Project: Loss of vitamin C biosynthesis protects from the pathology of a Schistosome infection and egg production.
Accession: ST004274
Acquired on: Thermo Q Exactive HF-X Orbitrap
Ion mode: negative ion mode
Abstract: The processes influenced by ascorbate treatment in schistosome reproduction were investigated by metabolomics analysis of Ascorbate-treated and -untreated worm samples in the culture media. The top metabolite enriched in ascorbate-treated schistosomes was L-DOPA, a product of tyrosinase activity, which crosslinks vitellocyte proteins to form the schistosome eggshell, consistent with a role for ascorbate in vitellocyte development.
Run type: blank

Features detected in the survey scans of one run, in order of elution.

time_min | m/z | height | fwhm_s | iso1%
11.09 | 102.064 | 1.4e5 | 38 | -
11.09 | 99.009 | 1.0e5 | 8 | -
11.09 | 438.900 | 5.6e4 | 13 | -
11.09 | 165.033 | 5.3e4 | 29 | -
11.09 | 139.015 | 4.7e4 | 17 | -
11.11 | 191.023 | 4.9e5 | 7 | -
11.11 | 189.041 | 1.0e5 | 9 | -
11.11 | 144.030 | 5.2e4 | 52 | -
11.11 | 155.071 | 5.1e4 | 30 | -
11.13 | 213.086 | 5.5e4 | 26 | -
11.13 | 218.986 | 5.3e4 | 112 | -
11.15 | 158.970 | 1.6e5 | 194 | -
11.16 | 147.030 | 8.2e4 | 8 | -
11.16 | 139.976 | 4.9e4 | 34 | -
11.20 | 173.009 | 3.1e5 | 14 | -
11.20 | 165.023 | 2.6e5 | 28 | -
11.20 | 155.038 | 8.4e4 | 20 | -
11.20 | 225.424 | 6.9e4 | 16 | -
11.20 | 440.884 | 6.0e4 | 60 | -
11.20 | 241.181 | 5.0e4 | 80 | -
11.22 | 156.991 | 1.6e6 | 12 | -
11.22 | 162.893 | 4.5e5 | 10 | -
11.22 | 194.910 | 1.6e5 | 20 | -
11.22 | 161.894 | 1.5e5 | 12 | -
11.22 | 317.849 | 6.3e4 | 8 | -
11.22 | 340.796 | 5.9e4 | 12 | -
11.24 | 240.871 | 1.1e6 | 10 | -
11.24 | 238.870 | 8.5e5 | 9 | -
11.24 | 237.871 | 7.5e5 | 9 | -
11.24 | 234.872 | 6.8e5 | 10 | -
11.24 | 242.873 | 4.8e5 | 10 | -
11.24 | 236.871 | 4.0e5 | 10 | -
11.24 | 239.872 | 3.7e5 | 10 | -
11.24 | 159.894 | 2.6e5 | 9 | -
11.24 | 156.895 | 2.5e5 | 9 | -
11.24 | 164.895 | 1.7e5 | 10 | -
11.24 | 316.848 | 1.1e5 | 9 | -
11.24 | 314.848 | 6.8e4 | 10 | -
11.24 | 320.850 | 5.8e4 | 7 | -
11.24 | 312.856 | 5.4e4 | 12 | -
11.24 | 199.098 | 5.2e4 | 55 | -
11.26 | 89.024 | 1.7e6 | 19 | -
11.26 | 160.893 | 3.0e5 | 9 | -
11.26 | 158.893 | 1.3e5 | 10 | -
11.26 | 315.849 | 9.0e4 | 8 | -
11.26 | 312.850 | 8.5e4 | 13 | -
11.26 | 211.134 | 6.1e4 | 50 | -
11.26 | 300.883 | 5.7e4 | 23 | -
11.26 | 172.106 | 5.7e4 | 29 | -
11.26 | 241.871 | 5.5e4 | 7 | -
11.26 | 112.052 | 5.5e4 | 22 | -
11.28 | 318.848 | 1.5e5 | 9 | -
11.28 | 147.030 | 7.9e4 | 15 | -
11.28 | 174.829 | 6.3e4 | 9 | -
11.30 | 338.989 | 8.2e4 | 14 | -
11.32 | 165.015 | 2.0e5 | 22 | -
11.32 | 175.025 | 1.6e5 | 10 | -
11.32 | 255.308 | 1.1e5 | 58 | -
11.32 | 204.913 | 5.3e4 | 58 | -
11.32 | 475.168 | 4.9e4 | 9 | -
11.34 | 283.257 | 7.1e4 | 32 | -
11.34 | 236.992 | 6.0e4 | 81 | -
11.34 | 166.015 | 5.1e4 | 36 | -
11.34 | 165.030 | 5.0e4 | 36 | -
11.36 | 165.023 | 1.8e5 | 24 | -
11.36 | 356.898 | 5.4e4 | 73 | -
11.36 | 96.977 | 5.3e4 | 10 | -
11.38 | 246.981 | 1.7e5 | 109 | -
11.38 | 340.924 | 1.4e5 | 79 | -
11.38 | 204.971 | 1.1e5 | 28 | -
11.38 | 255.225 | 9.2e4 | 56 | -
11.38 | 154.015 | 5.8e4 | 103 | -
11.38 | 339.928 | 5.2e4 | 20 | -
11.38 | 168.050 | 5.0e4 | 80 | -
11.40 | 220.887 | 6.9e4 | 29 | -
11.40 | 292.892 | 5.9e4 | 10 | -
11.40 | 187.001 | 4.8e4 | 43 | -
11.40 | 572.843 | 4.8e4 | 10 | -
11.42 | 168.836 | 1.7e5 | 21 | -
11.42 | 155.038 | 7.6e4 | 24 | -
11.42 | 77.040 | 7.4e4 | 6 | -
11.42 | 293.176 | 7.0e4 | 71 | -
11.42 | 283.029 | 6.5e4 | 39 | -
11.42 | 137.967 | 6.1e4 | 15 | -
11.43 | 119.037 | 3.5e5 | 6 | -
11.43 | 169.087 | 4.9e4 | 13 | -
11.45 | 170.833 | 2.4e5 | 58 | -
11.45 | 141.020 | 5.5e4 | 20 | -
11.45 | 165.005 | 4.7e4 | 44 | -
11.47 | 164.979 | 3.1e5 | 8 | -
11.47 | 165.015 | 2.6e5 | 15 | -
11.47 | 275.880 | 4.8e4 | 14 | -
11.49 | 181.009 | 2.6e5 | 240 | -
11.49 | 302.948 | 7.8e4 | 32 | -
11.49 | 280.958 | 6.7e4 | 54 | -
11.49 | 286.974 | 5.1e4 | 75 | -
11.51 | 89.024 | 1.6e6 | 22 | -
11.51 | 220.945 | 1.6e5 | 87 | -
11.51 | 236.919 | 6.5e4 | 83 | -
11.53 | 114.980 | 9.8e4 | 15 | -
11.53 | 328.985 | 7.2e4 | 21 | -
11.55 | 191.056 | 7.0e4 | 19 | -
11.55 | 137.967 | 5.9e4 | 15 | -
11.55 | 141.056 | 5.3e4 | 14 | -
11.57 | 350.861 | 2.4e5 | 26 | -
11.57 | 94.993 | 1.5e5 | 13 | -
11.57 | 135.895 | 1.3e5 | 15 | -
11.57 | 194.901 | 1.1e5 | 22 | -
11.57 | 116.905 | 9.4e4 | 26 | -
11.57 | 80.012 | 5.3e4 | 29 | -
11.59 | 264.945 | 4.0e5 | 23 | 8
11.59 | 165.058 | 3.5e5 | 20 | -
11.59 | 216.854 | 2.9e5 | 20 | -
11.59 | 116.905 | 1.0e5 | 23 | -
11.59 | 143.916 | 5.2e4 | 14 | -
11.61 | 120.035 | 2.0e5 | 162 | -
11.61 | 155.071 | 6.2e4 | 69 | -
11.61 | 299.027 | 5.8e4 | 28 | -
11.61 | 282.208 | 5.4e4 | 51 | -
11.61 | 158.127 | 5.4e4 | 34 | -
11.61 | 410.928 | 4.9e4 | 15 | -
11.63 | 117.929 | 8.0e5 | 24 | 8
11.63 | 114.934 | 3.3e5 | 27 | -
11.63 | 262.955 | 1.7e5 | 75 | -
11.63 | 96.977 | 6.5e4 | 20 | -
11.63 | 123.020 | 5.5e4 | 79 | -
11.63 | 167.058 | 4.9e4 | 41 | -
11.63 | 166.015 | 4.8e4 | 37 | -
11.65 | 136.892 | 3.3e5 | 24 | -
11.65 | 176.895 | 1.1e5 | 21 | -
11.65 | 248.058 | 5.8e4 | 30 | -
11.65 | 180.060 | 4.9e4 | 29 | -
11.65 | 265.945 | 4.8e4 | 20 | -
11.67 | 134.895 | 1.2e6 | 23 | -
11.67 | 192.911 | 7.5e5 | 26 | -
11.67 | 273.883 | 7.2e5 | 26 | -
11.67 | 294.831 | 1.2e5 | 12 | -
11.67 | 217.854 | 7.5e4 | 19 | -
11.67 | 351.861 | 5.8e4 | 42 | -
11.67 | 157.062 | 5.3e4 | 51 | -
11.69 | 221.025 | 1.7e6 | 63 | -
11.69 | 165.023 | 2.3e5 | 36 | -
11.69 | 274.880 | 1.9e5 | 29 | -
11.69 | 99.926 | 1.2e5 | 23 | -
11.69 | 154.967 | 6.8e4 | 22 | -
11.71 | 270.889 | 1.5e5 | 35 | -
11.71 | 316.890 | 9.3e4 | 7 | -
11.71 | 164.035 | 4.9e4 | 39 | -
11.72 | 165.015 | 3.0e5 | 19 | -
11.72 | 194.958 | 1.2e5 | 8 | -
11.72 | 140.986 | 7.9e4 | 26 | -
11.72 | 274.888 | 6.9e4 | 30 | -
11.72 | 116.934 | 6.3e4 | 29 | -
11.72 | 263.013 | 6.0e4 | 133 | -
11.74 | 491.163 | 7.4e4 | 14 | -
11.74 | 352.105 | 7.2e4 | 41 | -
11.74 | 255.241 | 6.8e4 | 8 | -
11.74 | 237.092 | 5.3e4 | 45 | -
11.74 | 362.906 | 4.9e4 | 29 | -
11.74 | 283.177 | 4.9e4 | 15 | -
11.76 | 101.025 | 4.9e5 | 5 | -
11.76 | 141.048 | 6.8e4 | 24 | -
11.76 | 96.977 | 5.9e4 | 9 | -
11.78 | 255.237 | 2.5e5 | 8 | -
11.78 | 283.353 | 6.0e4 | 60 | -
11.80 | 154.947 | 3.9e5 | 87 | -
11.80 | 119.036 | 2.4e5 | 8 | -
11.80 | 118.969 | 7.2e4 | 43 | -
11.80 | 124.004 | 6.0e4 | 64 | -
11.80 | 345.016 | 5.5e4 | 19 | -
11.80 | 300.883 | 5.3e4 | 19 | -
11.80 | 286.917 | 4.8e4 | 27 | -
11.82 | 140.072 | 5.6e4 | 24 | -
11.84 | 94.994 | 1.7e5 | 5 | -
11.84 | 556.869 | 5.2e4 | 28 | -
11.84 | 283.354 | 4.9e4 | 13 | -
11.86 | 121.005 | 9.2e4 | 8 | -
11.86 | 139.007 | 9.1e4 | 27 | -
11.86 | 119.038 | 8.2e4 | 5 | -
11.86 | 77.040 | 7.1e4 | 20 | -
11.86 | 360.990 | 4.9e4 | 32 | -
11.88 | 165.059 | 3.4e5 | 6 | -
11.88 | 232.979 | 2.6e5 | 56 | -
11.88 | 114.936 | 1.4e5 | 88 | -
11.88 | 224.166 | 1.4e5 | 35 | -
11.88 | 99.045 | 4.8e4 | 51 | -
11.90 | 210.932 | 2.4e5 | 20 | -
11.90 | 173.957 | 1.9e5 | 94 | -
11.90 | 121.039 | 1.0e5 | 86 | -
11.90 | 441.224 | 5.7e4 | 24 | -
11.90 | 272.895 | 5.4e4 | 24 | -
11.92 | 208.935 | 6.4e5 | 17 | -
11.92 | 232.925 | 1.9e5 | 60 | -
11.94 | 286.912 | 7.6e4 | 15 | -
11.94 | 209.934 | 6.9e4 | 15 | -
11.96 | 165.024 | 1.9e5 | 6 | -
11.96 | 172.830 | 1.3e5 | 15 | -
11.96 | 410.928 | 4.8e4 | 19 | -
11.98 | 164.981 | 3.4e5 | 12 | -
11.98 | 119.037 | 1.6e5 | 10 | -
11.98 | 101.062 | 8.8e4 | 9 | -
11.98 | 137.967 | 5.0e4 | 14 | -
12.01 | 156.005 | 1.7e5 | 96 | -
12.01 | 165.033 | 6.3e4 | 17 | -
12.01 | 116.960 | 5.4e4 | 16 | -
12.01 | 305.023 | 4.9e4 | 12 | -
12.03 | 156.991 | 1.7e6 | 29 | -
12.03 | 165.060 | 3.3e5 | 10 | -
12.03 | 100.986 | 1.6e5 | 125 | -
12.03 | 167.071 | 5.3e4 | 21 | -
12.05 | 191.056 | 7.6e4 | 14 | -
12.05 | 181.018 | 5.6e4 | 16 | -
12.05 | 283.192 | 5.2e4 | 82 | -
12.07 | 117.929 | 1.0e6 | 6 | -
12.07 | 300.492 | 6.3e4 | 25 | -
12.07 | 228.205 | 4.9e4 | 30 | -
12.09 | 227.101 | 5.5e5 | 27 | -
12.09 | 165.015 | 2.5e5 | 18 | -
12.09 | 212.075 | 1.2e5 | 61 | -
12.09 | 155.038 | 7.3e4 | 32 | -
12.09 | 572.843 | 6.2e4 | 17 | -
12.09 | 434.928 | 5.1e4 | 28 | -
12.11 | 194.900 | 1.7e5 | 13 | -
12.11 | 255.240 | 1.2e5 | 9 | -
12.11 | 126.031 | 1.1e5 | 44 | -
12.11 | 255.225 | 9.8e4 | 20 | -
12.11 | 151.040 | 6.2e4 | 18 | -
12.11 | 169.087 | 5.8e4 | 44 | -
12.11 | 192.915 | 5.7e4 | 17 | -
12.13 | 119.059 | 1.5e5 | 29 | -
12.13 | 101.062 | 1.3e5 | 13 | -
12.13 | 119.032 | 1.0e5 | 6 | -
12.13 | 159.893 | 1.0e5 | 20 | -
12.13 | 96.977 | 7.9e4 | 8 | -
12.13 | 185.091 | 6.6e4 | 16 | -
12.13 | 158.950 | 6.6e4 | 40 | -
12.13 | 290.894 | 5.3e4 | 20 | -
12.15 | 313.186 | 2.6e5 | 15 | -
12.15 | 203.057 | 1.6e5 | 22 | -
12.15 | 77.040 | 8.7e4 | 10 | -
12.15 | 196.065 | 8.6e4 | 21 | -
12.15 | 470.895 | 8.0e4 | 34 | -
12.15 | 127.051 | 6.0e4 | 63 | -
12.17 | 165.015 | 2.5e5 | 21 | -
12.17 | 116.926 | 1.6e5 | 14 | -
12.17 | 76.970 | 1.5e5 | 14 | -
12.17 | 205.054 | 5.7e4 | 23 | -
12.17 | 165.030 | 5.1e4 | 68 | -
12.17 | 87.047 | 4.9e4 | 18 | -
12.19 | 117.929 | 1.6e6 | 7 | 7
12.19 | 192.911 | 1.5e6 | 28 | -
12.19 | 114.934 | 7.7e5 | 23 | -
12.19 | 216.854 | 3.9e5 | 15 | -
12.19 | 274.880 | 2.9e5 | 24 | -
12.19 | 350.861 | 2.4e5 | 27 | 29
12.19 | 265.945 | 8.3e4 | 20 | -
12.19 | 88.042 | 7.6e4 | 22 | -
12.19 | 193.911 | 7.2e4 | 18 | -
12.19 | 160.936 | 7.0e4 | 13 | -
12.19 | 165.007 | 5.6e4 | 24 | -
12.21 | 136.892 | 1.0e6 | 15 | -
12.21 | 264.945 | 9.7e5 | 14 | 8
12.21 | 294.831 | 2.3e5 | 14 | -
12.21 | 115.921 | 2.2e5 | 14 | -
12.21 | 179.071 | 6.3e4 | 14 | -
12.21 | 275.880 | 5.5e4 | 35 | -
12.23 | 135.895 | 3.5e5 | 15 | -
12.23 | 99.926 | 2.8e5 | 15 | -
12.23 | 176.895 | 2.1e5 | 21 | -
12.23 | 165.024 | 1.8e5 | 10 | -
12.23 | 132.900 | 1.6e5 | 12 | -
12.23 | 137.892 | 1.1e5 | 18 | -
12.23 | 158.939 | 1.1e5 | 12 | -
12.23 | 217.854 | 1.1e5 | 13 | -
12.23 | 202.026 | 7.4e4 | 68 | -
12.23 | 243.075 | 7.3e4 | 28 | -
12.23 | 125.899 | 6.8e4 | 39 | -
12.23 | 140.986 | 6.1e4 | 16 | -
12.23 | 262.951 | 6.0e4 | 21 | -
12.23 | 184.062 | 5.2e4 | 9 | -
12.23 | 138.910 | 5.1e4 | 15 | -
12.23 | 230.076 | 5.1e4 | 17 | -
12.25 | 117.929 | 1.7e6 | 16 | -
12.25 | 194.958 | 2.1e5 | 8 | -
12.25 | 194.857 | 1.9e5 | 7 | -
12.25 | 316.890 | 1.4e5 | 17 | 33
12.25 | 79.957 | 7.7e4 | 14 | -
12.25 | 154.967 | 5.9e4 | 9 | -
12.25 | 238.913 | 5.0e4 | 17 | -
12.25 | 146.046 | 5.0e4 | 9 | -
12.26 | 270.889 | 1.8e5 | 35 | -
12.26 | 145.101 | 1.1e5 | 17 | -
12.26 | 194.914 | 7.7e4 | 14 | -
12.26 | 155.037 | 7.2e4 | 8 | -
12.26 | 239.140 | 5.6e4 | 68 | -
12.26 | 315.894 | 5.4e4 | 16 | -
12.26 | 295.831 | 5.3e4 | 16 | -
12.26 | 77.875 | 5.0e4 | 89 | -
12.26 | 158.127 | 4.9e4 | 13 | -
12.28 | 116.930 | 2.2e5 | 7 | -
12.28 | 99.009 | 1.3e5 | 82 | -
12.28 | 177.903 | 7.4e4 | 29 | -
12.28 | 220.914 | 5.9e4 | 15 | -
12.28 | 282.208 | 5.2e4 | 30 | -
12.30 | 273.883 | 7.3e5 | 36 | 8
12.30 | 90.010 | 5.4e4 | 25 | -
12.30 | 291.028 | 5.0e4 | 24 | -
12.30 | 202.029 | 4.9e4 | 12 | -
12.32 | 228.105 | 6.2e4 | 21 | -
12.32 | 116.932 | 6.1e4 | 14 | -
12.34 | 89.024 | 1.6e6 | 22 | -
12.34 | 255.237 | 3.4e5 | 8 | 13
12.34 | 255.157 | 1.1e5 | 91 | -
12.34 | 255.225 | 1.0e5 | 37 | -
12.34 | 283.175 | 6.9e4 | 90 | -
12.34 | 302.948 | 5.8e4 | 15 | -
12.36 | 194.902 | 1.3e5 | 9 | -
12.36 | 213.150 | 9.6e4 | 15 | -
12.36 | 180.088 | 5.4e4 | 116 | -
12.36 | 96.977 | 4.9e4 | 9 | -
12.38 | 283.352 | 6.3e4 | 135 | -
12.38 | 141.056 | 5.5e4 | 22 | -
12.38 | 300.492 | 5.3e4 | 70 | -
12.38 | 71.014 | 5.3e4 | 44 | -
12.40 | 173.104 | 1.5e6 | 5 | -
12.40 | 283.255 | 6.8e4 | 45 | -
12.40 | 164.011 | 6.2e4 | 12 | -
12.40 | 165.041 | 5.4e4 | 61 | -
12.40 | 156.030 | 4.9e4 | 10 | -
12.42 | 76.970 | 1.6e5 | 14 | -
12.42 | 113.036 | 5.9e4 | 48 | -
12.42 | 141.013 | 5.8e4 | 33 | -
12.42 | 125.036 | 5.0e4 | 36 | -
12.42 | 238.870 | 4.9e4 | 59 | -
12.44 | 165.015 | 2.3e5 | 7 | -
12.44 | 72.009 | 5.8e4 | 18 | -
12.44 | 311.296 | 4.8e4 | 17 | -
12.46 | 147.030 | 8.4e4 | 10 | -
12.46 | 194.989 | 4.9e4 | 10 | -
12.48 | 194.856 | 1.4e5 | 22 | -
12.48 | 116.905 | 1.1e5 | 21 | -
12.48 | 116.952 | 1.0e5 | 18 | -
12.48 | 255.310 | 7.1e4 | 10 | -
12.48 | 237.871 | 5.1e4 | 30 | -
12.48 | 164.035 | 5.0e4 | 50 | -
12.50 | 165.023 | 1.4e5 | 12 | -
12.50 | 176.895 | 1.1e5 | 6 | -
12.50 | 225.423 | 1.1e5 | 45 | -
12.50 | 162.020 | 5.8e4 | 18 | -
12.50 | 137.967 | 4.8e4 | 22 | -
12.51 | 137.003 | 1.1e6 | 5 | -
12.51 | 134.895 | 1.0e6 | 20 | -
12.51 | 184.062 | 5.5e4 | 15 | -
12.53 | 123.056 | 6.0e4 | 91 | -
12.53 | 293.064 | 5.8e4 | 16 | -
12.53 | 371.881 | 4.9e4 | 14 | -
12.53 | 139.004 | 4.7e4 | 10 | -
12.55 | 231.063 | 1.2e5 | 23 | -
12.55 | 337.111 | 7.6e4 | 22 | -
12.55 | 99.020 | 7.1e4 | 31 | -
12.55 | 165.006 | 6.6e4 | 24 | -
12.57 | 156.991 | 1.5e6 | 5 | -
12.57 | 164.980 | 3.9e5 | 33 | -
12.57 | 255.237 | 2.8e5 | 17 | -
12.57 | 102.056 | 2.5e5 | 132 | -
12.57 | 235.954 | 1.1e5 | 25 | -
12.57 | 156.078 | 9.2e4 | 18 | -
12.57 | 341.192 | 7.9e4 | 16 | -
12.57 | 237.125 | 7.6e4 | 46 | -
12.59 | 131.082 | 9.6e5 | 15 | -
12.59 | 255.108 | 6.2e5 | 27 | 9
12.59 | 369.198 | 1.3e5 | 14 | -
12.59 | 195.086 | 1.1e5 | 22 | -
12.59 | 271.082 | 1.0e5 | 20 | -
12.59 | 178.060 | 9.5e4 | 20 | -
12.59 | 140.986 | 7.8e4 | 15 | -
12.61 | 194.957 | 1.3e5 | 18 | -
12.61 | 103.040 | 7.3e4 | 24 | -
12.61 | 283.257 | 6.9e4 | 17 | -
12.61 | 173.147 | 6.7e4 | 25 | -
12.61 | 87.047 | 5.7e4 | 10 | -
12.61 | 96.977 | 5.5e4 | 10 | -
12.63 | 165.059 | 4.2e5 | 13 | -
12.63 | 165.015 | 2.6e5 | 15 | -
12.63 | 194.903 | 2.1e5 | 5 | -
12.63 | 144.975 | 1.1e5 | 93 | -
12.63 | 174.101 | 8.0e4 | 15 | -
12.63 | 277.089 | 7.1e4 | 22 | -
12.63 | 165.032 | 6.8e4 | 31 | -
12.63 | 141.019 | 5.6e4 | 8 | -
12.65 | 165.023 | 2.3e5 | 37 | -
12.65 | 155.038 | 8.6e4 | 77 | -
12.65 | 141.048 | 7.5e4 | 17 | -
12.65 | 165.007 | 5.4e4 | 10 | -
12.69 | 126.056 | 7.1e4 | 24 | -
12.71 | 176.895 | 9.2e4 | 10 | -
12.71 | 391.021 | 6.4e4 | 17 | -
12.71 | 318.922 | 6.0e4 | 22 | -
12.71 | 116.934 | 5.6e4 | 15 | -
12.71 | 233.155 | 5.5e4 | 65 | -
